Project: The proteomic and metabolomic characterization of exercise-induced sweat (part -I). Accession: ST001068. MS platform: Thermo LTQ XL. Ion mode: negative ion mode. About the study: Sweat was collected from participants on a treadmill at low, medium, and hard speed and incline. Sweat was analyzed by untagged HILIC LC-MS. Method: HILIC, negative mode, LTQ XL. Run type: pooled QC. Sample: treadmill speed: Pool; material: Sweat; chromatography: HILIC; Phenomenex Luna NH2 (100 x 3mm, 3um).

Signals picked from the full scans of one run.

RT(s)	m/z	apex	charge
371	128.036	3.5e4	-
373	174.041	3.0e4	-
376	186.813	3.9e4	-
377	136.052	2.3e4	-
377	166.015	3.5e4	-
377	186.792	2.4e4	-
378	137.010	3.2e4	-
378	242.076	6.8e4	-
378	186.809	3.1e4	-
379	174.089	2.2e6	1
379	131.083	1.6e5	-
379	349.185	1.5e5	-
379	128.036	3.0e4	-
379	371.165	2.8e4	-
379	220.095	1.5e5	-
381	123.062	2.7e4	-
383	123.062	2.9e4	-
384	175.073	4.6e4	-
384	186.810	2.6e4	-
385	135.031	4.1e4	-
387	152.060	2.0e6	-
387	146.046	1.8e6	1
387	128.036	1.8e5	-
387	134.050	1.6e5	-
387	191.020	1.2e5	-
387	151.057	9.1e4	-
387	214.035	3.3e4	-
387	137.010	2.6e4	-
389	186.806	3.1e4	-
390	129.056	4.2e4	-
391	309.132	5.9e4	-
392	123.062	2.3e4	-
392	154.063	1.2e6	1
392	137.010	2.2e4	-
392	162.072	2.5e4	-
393	163.074	5.2e5	-
394	222.050	3.9e4	-
394	186.802	3.2e4	-
396	191.021	5.3e4	-
396	292.059	3.0e4	-
396	132.031	1.7e6	1
397	136.038	2.6e4	-
397	137.041	1.4e6	-
397	128.036	4.8e4	-
397	123.062	3.2e4	-
397	146.046	3.2e4	-
399	135.030	4.9e4	-
399	161.057	6.6e4	-
402	137.010	3.1e4	-
402	247.095	3.5e4	-
403	166.015	2.9e4	-
404	194.928	5.8e5	-
404	196.924	5.3e4	-
405	128.035	2.7e4	-
405	166.015	2.3e4	-
406	191.021	5.0e4	-
408	186.803	2.4e4	-
409	128.036	3.7e4	-
410	203.068	4.1e4	-
411	233.078	4.8e4	-
411	186.805	3.0e4	-
412	137.009	3.0e4	-
412	135.031	3.8e4	-
414	166.015	3.1e4	-
414	128.036	2.9e4	-
415	137.010	2.2e4	-
416	186.809	3.1e4	-
419	186.797	3.4e4	-
423	128.035	2.1e4	-
424	154.063	3.2e4	-
426	166.015	2.6e4	-
427	186.803	2.6e4	-
427	118.051	3.7e4	-
432	229.119	3.4e5	-
433	173.105	6.6e5	1
433	183.113	6.3e5	-
433	219.110	3.3e5	-
433	186.802	3.5e4	-
434	247.031	3.3e5	-
435	118.052	3.7e4	-
435	135.031	4.5e4	-
437	225.100	3.6e4	-
438	137.010	2.6e4	-
440	166.015	2.9e4	-
441	186.814	2.8e4	-
443	241.095	4.3e4	-
444	186.820	2.8e4	-
446	135.031	3.9e4	-
446	154.063	3.5e4	-
447	283.106	7.9e4	-
447	137.010	2.1e4	-
448	129.056	4.2e4	-
449	166.016	2.6e4	-
449	118.051	4.0e4	-
452	211.084	4.5e4	-
455	135.030	2.4e4	-
457	186.803	2.9e4	-
457	118.051	3.1e4	-
459	137.009	2.1e4	-
461	115.040	2.1e4	-
463	166.015	2.6e4	-
466	128.960	6.0e4	-
471	186.803	2.6e4	-
472	135.030	3.0e4	-
472	186.824	3.1e4	-
472	109.041	2.2e4	-
473	118.051	2.3e4	-
476	166.015	2.5e4	-
477	135.030	2.9e4	-
479	166.015	2.6e4	-
485	166.015	2.4e4	-
485	118.051	2.3e4	-
487	135.031	2.8e4	-
490	158.979	2.9e5	1
491	114.989	4.4e4	-
492	109.041	2.2e4	-
492	136.052	2.2e4	-
494	159.980	2.5e4	-
501	109.041	2.3e4	-
501	166.015	3.2e4	-
507	166.015	2.3e4	-
509	166.015	2.5e4	-
509	135.031	2.5e4	-
510	136.052	2.3e4	-
512	135.030	2.9e4	-
512	158.979	2.6e4	-
513	100.961	2.8e4	-
515	109.041	2.7e4	-
519	109.041	2.8e4	-
519	158.979	2.6e4	-
521	109.041	2.6e4	-
523	135.030	3.7e4	-
524	186.795	2.6e4	-
524	166.015	2.6e4	-
525	136.052	2.8e4	-
529	186.812	2.9e4	-
534	186.807	2.6e4	-
536	135.030	2.5e4	-
538	107.045	2.5e4	-
540	135.030	2.9e4	-
541	109.041	2.6e4	-
544	186.823	2.9e4	-
544	134.036	2.5e4	-
546	134.036	2.7e4	-
548	107.045	2.2e4	-
548	186.802	2.3e4	-
551	186.819	2.1e4	-
552	136.053	2.8e4	-
555	186.805	2.4e4	-
560	135.031	2.5e4	-
564	136.052	2.9e4	-
564	109.041	3.4e4	-
570	186.808	2.5e4	-
574	135.030	2.9e4	-
574	186.795	2.3e4	-
578	107.045	2.2e4	-
585	121.030	5.4e4	-
585	166.015	3.0e4	-
586	107.026	2.7e4	-
587	135.031	2.5e4	-
589	135.031	2.2e4	-
590	115.041	2.2e4	-
595	137.009	2.5e4	-
595	186.801	2.5e4	-
598	166.015	2.2e4	-
600	186.805	2.5e4	-
600	107.026	2.7e4	-
606	134.037	2.3e4	-
609	107.045	3.1e4	-
610	134.037	2.4e4	-
612	166.015	2.7e4	-
615	107.045	2.3e4	-
616	186.807	2.7e4	-
619	107.045	3.2e4	-
620	134.036	2.4e4	-
621	135.031	2.3e4	-
621	107.045	3.0e4	-
624	186.797	2.5e4	-
629	186.802	2.2e4	-
631	134.036	2.6e4	-
633	114.020	2.1e4	-
634	135.031	2.5e4	-
638	114.020	2.5e4	-
639	122.037	2.6e4	-
643	106.042	8.4e5	1
643	304.915	1.2e5	-
643	109.041	7.3e4	-
643	107.026	6.6e4	-
643	178.950	5.4e4	-
643	104.036	2.4e4	-
643	114.020	2.4e4	-
643	174.957	2.0e6	1
643	146.962	8.0e4	-
643	134.037	2.8e4	-
643	120.057	2.2e4	-
644	186.813	2.2e4	-
645	129.056	3.1e4	-
646	242.944	2.8e4	-
646	130.967	4.2e4	-
647	104.036	3.3e4	-
